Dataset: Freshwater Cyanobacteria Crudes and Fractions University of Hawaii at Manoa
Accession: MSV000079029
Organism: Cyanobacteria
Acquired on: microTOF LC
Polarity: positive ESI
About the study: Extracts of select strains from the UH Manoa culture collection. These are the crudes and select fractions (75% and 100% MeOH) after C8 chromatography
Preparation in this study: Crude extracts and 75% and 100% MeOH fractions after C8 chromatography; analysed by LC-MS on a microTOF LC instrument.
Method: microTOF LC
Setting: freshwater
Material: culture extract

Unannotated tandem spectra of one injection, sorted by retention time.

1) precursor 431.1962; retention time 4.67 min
Large: 350.6703, 344.6516, 344.1530, 325.1720, 307.1645, 297.0979, 272.1287, 260.0786, 231.0575, 219.0554

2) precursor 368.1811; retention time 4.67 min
Large: 359.1777, 343.1778, 311.0667, 293.0572, 287.1539, 278.1524, 233.0718, 228.0631, 227.0568, 215.0597

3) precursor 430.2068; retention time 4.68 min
Large: 350.6750, 350.1697, 344.1552, 343.1770, 297.0950, 279.1365, 272.1335, 263.1216, 249.0665, 231.0610

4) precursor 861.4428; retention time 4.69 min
Large: 861.4487
Small: 859.4253, 699.3949, 674.3470, 673.3463, 593.1834, 591.2307, 511.2931, 431.1238, 429.1768

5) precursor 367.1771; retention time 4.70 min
Large: 359.6773, 344.1696, 341.1613, 325.1679, 293.0586, 286.1464, 260.0840, 242.0693, 241.0430, 233.0742

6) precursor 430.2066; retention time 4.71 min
Large: 344.1557, 343.1797, 325.1721, 307.1608, 304.0978, 297.0956, 272.1280, 263.1136, 249.0732, 231.0592

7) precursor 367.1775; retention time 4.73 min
Large: 343.1780, 325.1693, 311.0672, 307.1674, 286.1515, 272.1225, 259.0544, 243.0615, 227.0583, 209.0552

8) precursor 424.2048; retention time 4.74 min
Large: 424.2090, 344.6518, 344.1594, 343.1823, 326.1751, 325.1704, 307.1620, 289.1423, 263.1255, 219.0495

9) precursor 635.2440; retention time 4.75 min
Large: 635.2446, 371.2104, 335.1937
Small: 619.2551, 409.2284, 372.2180, 353.2020, 300.9908, 282.9809, 264.9722

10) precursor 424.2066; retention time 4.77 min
Large: 422.2927, 344.6512, 344.1663, 343.1855, 341.1646, 325.1724, 307.1589, 272.1295, 267.1244, 261.1246

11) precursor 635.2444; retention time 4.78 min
Large: 635.2453, 371.2112
Small: 452.3127, 409.2301, 353.2016, 335.1896, 310.2486, 309.2428, 282.9849, 264.9738

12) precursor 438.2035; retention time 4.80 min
Large: 344.1560, 343.1791, 325.1703, 304.0998, 272.1306, 263.0884, 245.0760, 227.0644
Small: 353.6640, 223.0755

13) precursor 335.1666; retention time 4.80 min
Large: 333.1902, 327.1837, 326.1687, 325.1714, 307.1542, 296.9293, 272.1273, 223.1955, 221.0631, 221.0388

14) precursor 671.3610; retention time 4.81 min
Large: 671.3625
Small: 669.3537, 654.3519, 653.3499, 557.0856, 525.3032, 513.2902, 512.2951, 511.2862, 401.1429

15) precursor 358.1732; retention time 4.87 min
Large: 355.2182, 341.1690, 325.1691, 323.1527, 309.2440, 286.1330, 245.0803, 232.0840, 225.0632, 213.0507

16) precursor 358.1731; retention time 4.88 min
Large: 341.1675, 324.1632, 323.1611, 293.0496, 263.0822, 257.0907, 245.0736, 236.0899, 227.0612, 171.0322

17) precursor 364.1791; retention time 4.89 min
Large: 361.1986, 344.1823, 343.1798, 325.1725, 307.1630, 261.0650, 259.0479, 253.1454, 243.0553, 197.0498

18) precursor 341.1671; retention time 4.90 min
Large: 338.2628, 325.1614, 311.1217, 307.1564, 286.8990, 272.1263, 265.0951, 231.0651, 207.0613, 181.0201

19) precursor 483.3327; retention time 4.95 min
Large: 481.3183, 466.3318, 465.3221, 310.2472, 309.2466, 251.2019, 232.1296, 231.1265, 217.1994, 213.1169

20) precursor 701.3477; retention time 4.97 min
Large: 701.3496, 699.3885, 449.1371, 431.1243
Small: 698.3864, 521.2835, 432.1262, 283.1557, 249.0691, 231.0542

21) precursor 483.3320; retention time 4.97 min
Large: 466.3293, 465.3268, 310.2478, 309.2483, 231.1253, 213.1198
Small: 431.1282, 235.2037, 232.1267, 231.0494

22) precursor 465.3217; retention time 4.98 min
Large: 465.3157, 463.3179, 405.2537, 367.2361, 342.1728, 332.2236, 319.1932, 319.0989, 277.1605, 239.1261

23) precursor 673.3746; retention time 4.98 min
Large: 671.4009
Small: 670.3536, 669.3515, 512.2903, 511.2907, 467.2917, 431.1260, 401.1779, 309.2462, 283.1542

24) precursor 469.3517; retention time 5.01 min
Large: 467.2973, 451.3398, 353.1971, 335.1879, 309.2442, 308.2164, 307.1654, 293.0536, 278.1417, 217.1973

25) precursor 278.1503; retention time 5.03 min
Large: 271.1396, 265.1663, 259.0619, 258.1189, 252.9672, 249.1149, 234.9552, 221.1527, 198.9398, 197.0588

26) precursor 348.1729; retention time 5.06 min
Large: 344.1902, 343.1793, 326.1756, 325.1694, 307.1598, 272.1324, 249.0654, 231.0576, 213.0461
Small: 269.1451

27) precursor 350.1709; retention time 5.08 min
Large: 343.1823, 326.1771, 325.1727, 307.1594, 272.1324, 249.0685, 231.0565, 213.0463
Small: 344.1833, 195.0412

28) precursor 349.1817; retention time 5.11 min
Large: 344.1865, 343.1820, 326.1769, 325.1703, 307.1602, 272.1300, 249.0689, 245.0749, 231.0600, 213.0455

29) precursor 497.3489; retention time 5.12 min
Large: 480.3400, 479.3372, 310.2491, 309.2440, 245.1413, 235.2085, 227.1311
Small: 307.2283, 246.1434, 228.1363

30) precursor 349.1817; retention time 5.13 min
Large: 344.1832, 343.1807, 326.1726, 325.1700, 307.1596, 272.1311, 237.0838, 231.0562, 227.0607, 213.0472
